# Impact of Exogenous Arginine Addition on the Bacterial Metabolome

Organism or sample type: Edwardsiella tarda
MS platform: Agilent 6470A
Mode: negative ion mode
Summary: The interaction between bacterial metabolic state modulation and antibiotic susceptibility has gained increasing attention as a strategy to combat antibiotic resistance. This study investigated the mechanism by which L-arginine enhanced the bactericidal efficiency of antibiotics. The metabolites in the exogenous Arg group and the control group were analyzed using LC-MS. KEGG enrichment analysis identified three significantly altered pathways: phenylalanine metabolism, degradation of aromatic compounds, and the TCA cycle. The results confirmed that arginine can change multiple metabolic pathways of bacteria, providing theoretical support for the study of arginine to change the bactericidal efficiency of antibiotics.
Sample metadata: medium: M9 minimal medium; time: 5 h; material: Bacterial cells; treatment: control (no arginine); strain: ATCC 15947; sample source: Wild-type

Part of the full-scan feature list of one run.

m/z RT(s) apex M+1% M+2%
351.882 12 6.3e6 9 -
250.858 12 6.1e6 - -
112.984 15 7.2e6 - -
114.018 21 6.3e6 - -
142.026 22 6.0e6 - -
157.013 23 7.8e6 7 -
336.859 34 2.6e8 10 8
554.719 34 1.1e8 17 22
408.788 34 7.3e7 12 11
334.863 34 3.7e7 - -
335.862 34 3.4e7 - -
552.723 34 2.7e7 - -
553.722 34 1.7e7 - -
406.792 34 1.4e7 40 -
672.654 34 1.3e7 29 33
424.783 34 9.6e6 12 -
189.931 34 9.3e6 - -
320.885 34 8.8e6 - -
464.277 34 5.9e6 29 -
240.910 34 5.8e6 - -
482.789 34 7.0e7 17 21
480.793 34 1.5e7 - -
481.791 34 1.3e7 - -
476.775 34 1.3e7 13 17
102.947 34 1.2e7 - -
386.840 34 1.1e7 12 13
340.835 34 9.9e6 10 5
700.649 34 9.5e6 33 42
352.853 34 8.6e6 - -
453.785 34 8.5e6 - -
498.783 34 8.4e6 16 13
558.714 34 8.0e6 23 23
622.706 34 7.8e6 21 29
340.853 34 6.7e6 11 17
466.815 34 6.6e6 9 40
191.931 34 6.3e6 - -
123.945 34 1.3e7 - -
231.931 35 9.9e6 - -
326.829 38 1.0e7 - -
258.916 38 8.2e6 - -
180.899 39 1.4e7 2 32
132.867 52 1.9e7 - -
136.862 52 6.5e6 - -
134.864 58 2.0e7 - -
192.928 62 7.1e6 4 -
174.955 69 4.9e7 4 1
320.886 69 8.7e6 6 32
158.978 69 7.9e6 11 17
112.984 74 2.8e7 - -
225.897 74 1.8e7 3 31
215.868 74 1.7e7 - -
217.865 74 1.0e7 2 17
180.972 74 5.9e6 4 -
235.926 75 4.4e7 5 -
207.931 75 3.2e7 - -
197.902 75 8.7e6 - -
214.048 78 9.6e7 6 1
313.973 78 7.8e6 8 15
312.965 78 7.4e6 - -
162.838 78 7.1e6 - -
197.807 79 2.2e7 - -
195.810 79 1.8e7 - -
199.804 79 1.1e7 - -
160.841 79 7.2e6 - -
116.927 80 4.9e7 - -
205.839 81 2.5e7 - -
209.833 81 8.0e6 - -
207.836 81 2.4e7 - -
185.021 84 3.0e7 4 2
116.927 86 5.7e7 - -
219.931 88 1.2e7 3 -
116.927 89 6.0e7 - -
117.927 95 8.3e6 - -
116.927 96 6.9e7 0 3
115.920 97 1.3e7 - -
173.925 99 6.6e6 - -
144.922 99 6.4e6 - -
112.985 107 3.3e8 2 -
116.928 112 5.3e7 - -
112.985 119 8.8e7 - -
116.927 121 5.5e7 - -
112.984 124 6.9e7 - -
116.927 126 5.7e7 - -
112.985 128 5.2e7 - -
116.927 149 5.0e7 0 -
116.927 156 4.9e7 - -
116.927 164 4.7e7 - -
116.927 169 4.6e7 - -
116.927 172 4.5e7 - -
116.928 175 4.4e7 - -
116.927 180 4.5e7 - -
116.927 181 4.5e7 - -
116.928 188 4.2e7 - -
116.927 191 4.2e7 - -
116.927 195 4.3e7 - -
116.928 205 4.1e7 - -
116.927 209 4.0e7 - -
116.927 213 3.9e7 - -
116.927 217 4.0e7 - -
116.927 222 3.9e7 - -
